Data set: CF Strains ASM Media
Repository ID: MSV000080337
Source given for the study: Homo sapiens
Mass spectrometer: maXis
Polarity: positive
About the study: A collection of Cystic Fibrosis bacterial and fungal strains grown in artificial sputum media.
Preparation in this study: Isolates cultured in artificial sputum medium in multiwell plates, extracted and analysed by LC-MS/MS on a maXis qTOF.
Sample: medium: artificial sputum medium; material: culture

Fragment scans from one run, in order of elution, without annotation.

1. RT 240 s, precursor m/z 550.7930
136.078	118
136.106	133
142.046	126
156.077	139
156.136	135
161.096	120
186.172	128
187.067	120
197.135	152
198.908	126
211.146	148
213.090	216
230.000	152
230.113	999
235.149	188
261.125	141
261.173	116
262.103	116
279.167	135
337.224	250
338.224	128
352.222	133
365.216	197
366.221	124
368.721	120
368.908	139
371.195	126
399.200	137
401.218	116
402.665	130
424.755	122
426.974	148
467.247	130
480.288	133
485.850	171
497.654	118

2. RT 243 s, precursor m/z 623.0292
85.041	177
118.106	138
132.112	142
171.117	210
173.130	285
183.088	169
193.097	184
213.120	199
217.146	256
217.205	151
227.166	230
232.925	193
237.091	142
263.101	162
300.687	142
310.132	140
320.120	171
334.946	145
353.964	140
371.015	142
400.112	147
411.202	145
415.970	188
454.968	155
455.984	195
464.074	147
475.982	405
477.986	309
487.244	147
536.231	221
539.472	158
540.008	449
541.001	145
558.016	278
602.010	145
623.033	999

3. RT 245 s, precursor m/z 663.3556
86.098	177
110.071	150
134.004	76
136.078	130
147.077	75
182.081	99
188.074	176
197.125	76
199.143	149
199.181	119
205.096	140
229.158	82
252.140	73
256.164	76
258.885	83
261.124	96
265.157	102
272.124	97
278.162	75
290.103	77
302.150	999
303.153	394
339.198	103
344.204	86
357.211	83
392.127	74
399.222	76
400.236	97
465.215	174
470.306	142
470.347	85
498.290	90
534.020	74
543.154	85
585.158	85
602.211	85

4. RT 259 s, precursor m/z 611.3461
84.083	126
96.046	152
141.107	156
142.947	126
159.091	217
188.070	133
197.125	124
199.144	139
209.086	133
212.103	156
225.158	129
233.189	135
241.139	124
242.149	129
243.128	126
245.113	999
246.113	133
247.128	171
258.124	131
295.700	146
296.202	277
317.163	154
335.135	182
356.141	182
357.141	126
366.191	148
372.184	135
372.886	169
375.146	133
396.269	182
455.271	223
456.157	141
469.222	146
500.510	131
515.952	126
583.315	135

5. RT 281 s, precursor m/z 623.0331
86.096	162
110.071	180
129.100	175
136.074	144
154.131	149
187.074	139
194.839	195
220.963	211
242.149	151
266.170	151
274.934	151
283.121	146
287.941	154
311.949	144
315.166	169
335.201	159
340.290	154
362.996	144
366.808	151
373.201	164
393.968	293
411.706	146
413.982	146
415.203	149
415.968	216
438.803	154
444.929	141
455.994	252
475.996	396
477.987	426
478.994	146
497.176	144
539.962	177
540.009	870
558.018	157
623.030	999

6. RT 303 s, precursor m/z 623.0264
95.065	169
124.077	169
140.065	218
151.020	212
166.012	218
166.087	268
168.965	200
173.057	165
188.010	184
242.146	178
248.106	212
249.133	215
250.916	218
267.960	197
284.138	178
284.829	209
330.993	194
351.961	390
375.204	169
389.221	165
397.235	250
413.987	265
429.232	172
455.979	403
457.332	234
459.004	178
477.983	303
479.082	172
509.789	209
540.002	487
541.015	268
541.066	184
558.006	440
586.866	172
620.999	212
623.026	999

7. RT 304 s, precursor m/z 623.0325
86.104	224
129.068	183
130.068	176
197.135	227
216.123	210
227.925	196
229.988	183
246.942	227
252.999	231
253.977	176
265.163	220
274.936	303
300.176	193
321.200	183
350.106	203
351.961	245
352.957	176
353.970	172
449.957	172
463.800	200
476.003	314
477.981	527
480.986	193
486.994	207
532.959	262
533.583	183
540.007	685
540.996	179
558.020	293
580.871	189
583.875	183
584.873	269
609.016	248
617.206	169
621.445	179
623.033	999

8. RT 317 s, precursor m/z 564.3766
133.085	267
149.014	197
155.023	553
167.118	436
178.106	206
224.121	249
236.883	244
259.103	169
269.923	211
276.200	188
276.921	197
282.843	272
288.960	225
301.091	216
304.862	281
306.910	305
311.121	342
358.887	244
361.214	249
363.439	291
380.103	178
383.065	169
393.149	347
398.829	221
424.784	183
426.084	244
427.710	399
429.117	169
439.144	216
450.852	188
467.149	239
485.005	202
504.324	253
522.362	258
562.866	160
564.382	999

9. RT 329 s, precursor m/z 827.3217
160.970	90
172.994	56
181.103	91
184.073	91
184.176	91
204.032	85
215.136	67
223.048	73
307.164	83
329.187	72
335.223	100
365.218	56
377.244	80
384.144	69
403.955	61
423.200	60
424.300	71
425.157	999
425.213	71
425.271	71
426.158	225
426.216	72
427.160	103
428.170	56
441.188	71
449.704	54
453.041	62
458.294	68
467.159	76
514.955	56
518.941	53
562.074	61
578.283	62
594.732	64
650.109	71
771.946	54

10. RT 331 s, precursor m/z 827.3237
189.048	81
201.180	92
207.007	76
261.157	83
264.270	86
277.115	79
278.169	71
284.168	62
285.131	65
305.056	73
305.143	66
328.761	65
341.181	79
355.243	65
408.245	66
412.953	74
421.219	110
421.276	63
423.249	63
425.156	999
425.208	133
426.158	154
427.172	84
469.188	65
524.949	62
527.220	78
527.265	110
556.728	79
578.923	68
581.792	62
588.288	89
607.334	63
630.347	84
749.021	68
813.424	78
823.056	79

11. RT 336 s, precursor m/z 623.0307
131.954	141
138.129	119
173.138	117
188.011	188
211.074	149
216.120	115
226.113	128
227.958	124
274.926	122
275.275	119
275.959	128
290.929	119
307.955	143
324.225	124
331.960	145
353.953	162
383.256	117
409.161	373
413.972	371
415.065	162
415.969	130
425.171	224
455.987	117
475.991	171
477.983	186
478.991	186
498.005	132
538.015	147
540.007	506
558.019	329
578.379	130
590.783	134
595.052	128
621.290	119
621.420	999
623.031	730

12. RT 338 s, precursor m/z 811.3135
409.162	210
410.166	66
425.136	999
425.197	45
426.142	214
427.135	79

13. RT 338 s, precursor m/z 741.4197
150.098	51
159.096	75
195.114	75
203.025	71
213.045	63
268.107	79
281.204	59
304.127	59
323.217	71
353.212	74
353.241	51
354.135	52
354.227	55
355.242	217
357.235	52
359.226	78
364.144	62
378.376	79
391.177	62
404.206	52
409.020	74
409.161	999
409.212	106
409.787	63
410.165	236
411.171	125
412.170	74
425.145	55
447.225	52
489.160	61
553.282	70
574.994	55
626.605	57
677.373	59
678.983	57
739.494	65

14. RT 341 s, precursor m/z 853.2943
74.086	47
171.799	64
172.039	43
185.017	43
225.125	64
267.138	59
303.095	64
311.135	59
321.166	46
360.176	48
378.984	81
387.179	127
405.731	58
409.162	999
409.240	67
410.166	221
410.244	43
411.168	97
425.129	53
430.185	63
452.953	45
463.159	56
465.121	59
465.285	56
467.111	89
467.168	45
468.145	59
469.173	58
469.322	77
481.104	57
513.757	45
546.045	43
582.038	47
649.198	53
704.971	54
792.473	54

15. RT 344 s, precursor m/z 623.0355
113.075	421
120.084	463
123.997	335
135.122	298
156.942	317
216.120	329
233.004	378
242.276	329
269.941	335
287.959	457
288.136	323
314.785	366
331.954	774
337.951	432
353.970	323
393.958	329
393.984	457
395.979	756
406.347	311
410.171	603
412.065	329
412.239	384
450.987	323
455.180	329
475.995	494
477.989	761
478.032	353
478.987	378
506.975	329
540.013	999
554.643	323
558.032	378
559.032	518
591.155	421
621.367	512
621.412	481

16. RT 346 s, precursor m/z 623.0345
184.066	237
225.979	237
245.932	213
248.980	221
264.268	315
269.928	213
282.281	356
289.951	393
331.951	315
334.947	254
371.981	229
373.961	201
393.981	229
396.312	266
397.287	209
409.148	278
413.976	364
415.979	417
456.983	229
457.983	336
462.953	229
475.999	213
482.085	225
485.285	250
494.003	201
496.002	201
503.066	205
505.057	201
515.203	246
539.782	217
540.004	999
558.066	201
570.152	213
605.318	229
620.327	299
623.035	855

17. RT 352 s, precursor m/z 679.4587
117.097	79
147.084	123
164.987	123
172.992	123
197.090	148
217.030	141
262.045	157
281.991	143
286.169	175
325.185	95
333.203	75
351.249	86
359.267	89
372.679	98
377.055	166
388.884	91
397.128	98
399.206	89
402.793	77
409.144	123
411.170	104
415.892	91
428.743	93
434.321	100
452.982	86
454.192	118
457.014	107
482.024	93
502.892	95
521.322	145
522.966	111
579.594	77
592.698	120
622.026	114
661.455	100
679.456	999

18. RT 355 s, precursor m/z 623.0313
86.106	151
104.998	178
113.132	149
130.089	170
165.063	186
184.128	178
224.982	157
230.930	141
250.919	146
264.270	141
284.303	130
287.948	138
290.930	141
320.300	135
321.222	181
331.964	207
340.851	170
351.943	135
373.966	138
376.993	127
393.973	242
394.980	141
395.154	157
395.963	143
409.156	157
415.981	181
426.938	173
455.984	228
476.000	159
477.988	189
519.725	133
540.005	454
558.016	303
609.556	154
620.827	133
623.034	999

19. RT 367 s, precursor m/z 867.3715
437.191	52
453.169	999
454.170	256
455.164	133
456.169	31

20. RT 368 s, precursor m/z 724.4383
151.010	60
176.069	66
184.075	87
199.102	52
208.971	75
250.149	53
291.259	81
307.217	84
310.168	106
313.316	52
317.255	77
327.192	59
352.902	53
373.032	49
415.211	47
435.010	57
437.118	49
437.193	999
438.198	419
439.190	140
441.957	56
453.176	49
468.306	53
470.240	81
493.072	72
503.214	52
549.497	55
550.149	57
551.129	46
560.916	93
565.015	85
575.195	56
593.095	75
596.101	63
622.101	63
653.255	66

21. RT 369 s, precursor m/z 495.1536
98.977	144
104.106	101
131.002	80
133.069	110
166.069	89
176.061	117
184.075	231
225.039	103
243.150	131
245.841	94
265.934	55
283.352	78
297.220	62
304.120	85
311.107	151
388.214	66
397.758	76
409.101	105
416.821	99
437.194	999
438.193	369
438.241	142
441.907	112
493.319	99

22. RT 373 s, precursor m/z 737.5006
97.068	58
116.968	83
118.099	67
139.112	77
140.958	95
164.010	54
169.048	53
180.075	83
184.074	133
224.005	50
252.174	56
260.140	61
261.106	69
263.883	67
288.190	50
324.138	102
332.169	65
338.799	53
357.205	48
359.222	54
437.192	999
437.262	56
438.199	250
439.201	84
450.236	48
453.181	50
456.768	49
466.711	65
477.235	55
600.491	55
644.035	50
680.388	51
700.013	54
705.482	55
735.471	54
737.504	251

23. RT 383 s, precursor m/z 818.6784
82.980	104
131.005	169
142.950	89
143.124	74
153.067	87
154.986	125
184.074	999
231.151	99
259.189	106
264.261	125
315.205	93
321.967	97
371.161	95
395.984	125
428.982	121
459.035	127
471.012	74
475.964	95
483.308	91
485.312	85
494.799	83
514.081	80
524.745	106
578.972	87
584.827	83
593.028	85
605.544	78
619.080	85
619.204	80
655.849	93
669.075	83
704.944	123
738.992	93
777.075	80
809.009	74
816.564	80

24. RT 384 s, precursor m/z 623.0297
155.088	167
162.033	134
167.154	159
216.123	140
231.090	128
249.985	145
252.149	190
269.937	193
279.135	128
289.045	201
289.942	154
313.263	134
331.958	170
340.323	176
351.950	187
373.968	229
393.971	399
395.964	184
413.972	190
415.959	430
435.972	204
437.235	140
455.979	145
457.983	212
460.049	142
464.408	173
476.997	148
477.989	419
495.994	151
508.175	165
525.241	142
538.029	140
540.009	544
541.009	248
558.014	575
623.031	999

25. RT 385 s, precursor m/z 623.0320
125.993	129
147.113	158
172.992	179
191.959	166
200.105	155
202.112	160
211.935	155
225.970	250
228.965	192
248.980	139
271.005	145
280.298	163
289.944	168
292.924	139
332.996	187
339.213	131
349.010	137
349.956	160
352.935	131
353.956	155
357.175	131
373.977	150
391.995	129
393.960	253
413.974	247
415.971	268
424.850	134
449.675	158
455.992	174
456.997	131
462.906	168
477.989	234
484.239	131
494.008	174
540.006	489
623.026	999

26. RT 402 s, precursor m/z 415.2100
79.053	80
86.113	72
113.061	88
119.084	90
131.075	88
131.097	102
133.066	999
134.066	151
149.131	65
150.059	69
184.077	87
187.153	99
189.015	79
196.862	39
202.112	99
264.264	102
265.280	79
286.186	57
295.170	63
323.224	127
331.210	71
351.328	80
355.318	55
358.160	57
371.153	80
372.188	71
413.297	101
413.342	46

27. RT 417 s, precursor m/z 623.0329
105.984	240
125.000	255
125.118	218
131.079	195
131.111	199
137.972	199
206.019	225
210.134	240
229.037	199
233.192	443
247.925	199
283.012	439
283.037	263
337.184	203
341.300	300
342.325	255
391.972	210
393.981	214
413.985	248
415.968	229
418.100	191
437.197	225
456.001	195
477.991	297
478.987	345
481.161	207
492.600	210
504.338	308
540.008	882
540.062	361
558.018	263
558.995	207
600.638	278
619.357	210
621.496	199
623.035	999

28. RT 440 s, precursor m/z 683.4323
115.960	153
137.066	178
180.110	123
247.040	115
247.202	172
250.951	123
259.171	156
301.136	118
302.825	153
309.126	110
339.188	96
349.163	134
386.181	150
397.212	112
401.155	123
401.191	156
405.167	104
406.264	150
441.255	99
459.248	99
464.833	164
465.347	142
485.176	118
487.276	140
505.330	140
526.288	120
527.294	115
528.216	159
550.177	129
550.350	172
570.324	107
597.330	120
614.903	150
622.027	129
642.383	99
683.435	999

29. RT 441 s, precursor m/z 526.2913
86.096	138
88.105	94
95.092	116
104.111	263
113.058	86
119.054	110
124.939	183
127.091	110
138.066	88
155.011	219
160.093	94
167.983	197
173.022	130
184.074	880
184.114	110
185.994	112
195.128	112
227.209	122
242.017	136
242.284	96
243.286	130
244.295	122
277.235	134
301.148	108
306.294	96
314.270	112
315.180	106
341.306	353
342.309	215
463.796	100
465.234	999
466.240	201
483.243	160
523.607	106
524.367	136
526.292	223

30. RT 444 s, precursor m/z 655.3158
83.047	133
91.053	133
104.108	209
143.124	157
181.029	151
185.130	170
189.165	139
215.142	191
219.149	166
227.044	133
231.078	203
257.190	164
259.170	148
264.273	194
278.113	133
312.978	251
313.116	999
313.147	160
314.122	173
320.236	248
369.184	820
370.185	342
421.803	173
454.273	191
466.239	170
487.127	270
514.301	164
536.329	188
543.189	805
544.200	166
545.183	182
591.102	160
599.243	660
600.259	457
612.327	136
655.318	400

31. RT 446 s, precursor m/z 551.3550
111.038	120
135.148	117
150.081	79
169.110	70
177.113	149
184.077	248
195.103	141
242.290	126
255.090	64
256.002	53
264.267	79
319.226	96
320.225	115
331.036	107
346.227	115
353.171	77
367.936	51
385.196	83
409.435	70
421.178	120
423.347	55
425.214	79
441.313	62
450.383	100
488.290	120
489.284	160
505.262	83
506.365	85
549.315	75
549.347	51
549.589	66
551.356	999

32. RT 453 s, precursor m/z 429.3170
100.033	86
104.949	84
123.087	143
130.066	126
133.067	93
152.063	86
182.104	139
196.112	146
196.146	114
213.080	131
216.123	118
228.099	99
273.192	105
309.283	61
311.299	80
324.326	93
324.361	57
325.334	93
328.906	48
339.971	55
342.306	72
350.281	70
361.195	48
363.162	89
364.300	112
368.290	88
375.239	53
380.351	97
410.312	53
412.308	49
427.225	95
429.318	999

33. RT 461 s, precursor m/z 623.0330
168.001	304
184.079	298
186.080	391
204.052	351
208.971	298
228.977	292
267.226	327
311.944	292
321.233	345
335.227	286
338.843	292
341.270	304
351.954	327
352.301	269
352.962	315
373.962	339
380.293	315
393.977	292
413.963	327
415.987	362
449.296	281
457.990	339
467.077	263
475.999	380
540.007	999
540.300	327
541.002	281
558.024	275
559.020	257
583.021	362
603.061	444
604.595	391
619.428	637
620.442	859
621.496	286
623.034	666

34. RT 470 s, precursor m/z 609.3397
89.063	57
98.986	64
104.108	67
134.055	54
149.092	53
159.094	47
167.149	59
177.129	47
184.073	50
209.077	55
220.142	67
236.100	54
270.312	48
272.801	46
298.249	48
321.236	53
322.256	67
333.319	55
373.201	51
379.018	50
408.209	48
415.786	52
425.385	46
467.231	48
469.150	51
477.309	55
483.247	66
484.266	49
506.743	60
551.525	54
591.049	61
595.809	66
597.441	48
605.847	49
607.462	59
609.339	999

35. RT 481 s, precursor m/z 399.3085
125.002	254
130.057	110
136.062	148
145.102	110
151.145	131
174.084	102
184.077	108
184.168	78
206.213	49
217.106	85
218.112	108
264.262	140
264.296	66
290.222	72
296.295	104
301.881	61
307.753	49
309.276	70
319.088	123
339.213	180
345.170	119
353.231	114
361.233	89
379.320	186
383.338	125
384.362	59
397.303	127
399.309	999

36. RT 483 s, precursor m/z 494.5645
115.853	91
119.958	93
140.082	85
141.095	79
161.007	130
184.077	150
185.038	85
209.126	116
210.102	116
210.751	81
241.120	104
242.251	120
242.286	79
270.276	104
295.276	81
313.200	63
319.219	95
351.048	130
353.301	45
363.348	53
367.798	95
374.339	69
378.326	91
387.204	97
397.374	106
413.350	104
437.312	87
455.307	75
457.167	71
463.256	67
471.684	73
492.339	114
494.570	999

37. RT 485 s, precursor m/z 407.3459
70.945	57
81.076	125
86.102	136
92.060	166
97.103	129
121.106	125
125.002	114
158.048	105
175.055	79
176.067	83
177.089	123
184.073	999
184.112	77
184.233	53
185.079	125
213.109	107
252.222	140
255.027	125
264.267	442
265.273	96
266.278	138
276.821	72
278.962	127
280.265	79
291.239	110
293.309	156
347.178	81
347.256	96
369.348	88
389.151	118
392.279	79
405.307	171
405.334	75
407.342	94

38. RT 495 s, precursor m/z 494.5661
158.966	115
184.074	182
237.189	119
249.153	117
251.045	438
252.048	101
254.211	99
268.295	74
270.070	97
270.292	99
270.319	132
270.896	67
273.057	70
307.109	242
308.115	144
309.115	251
323.149	115
324.132	94
350.084	119
363.172	510
364.171	88
365.104	79
368.794	162
372.322	115
385.259	88
393.192	74
408.301	110
419.233	119
419.272	105
420.245	108
441.218	418
442.224	105
482.233	88
491.338	103
492.542	103
494.562	999

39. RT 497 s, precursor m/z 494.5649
129.143	156
136.074	127
147.120	118
155.013	95
172.952	109
175.018	104
212.141	116
242.307	95
250.992	134
251.047	496
252.048	131
256.276	109
270.276	102
282.282	120
287.219	156
287.320	156
296.240	122
299.028	116
303.344	106
307.115	390
308.121	290
312.170	111
312.321	111
313.200	93
325.314	122
346.134	120
362.999	118
363.171	383
364.171	338
385.158	111
409.467	93
419.233	136
430.981	113
434.297	102
441.215	152
494.562	999

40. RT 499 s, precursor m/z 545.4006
101.062	80
123.122	103
133.090	136
133.161	69
135.039	67
135.124	107
155.068	132
206.893	125
244.888	123
305.216	156
321.237	154
349.181	98
352.954	74
357.250	78
373.239	60
416.334	58
425.399	78
426.420	67
437.205	161
487.284	51
515.397	69
528.467	80
530.439	80
541.543	60
543.122	63
543.386	134
543.724	63
545.400	999
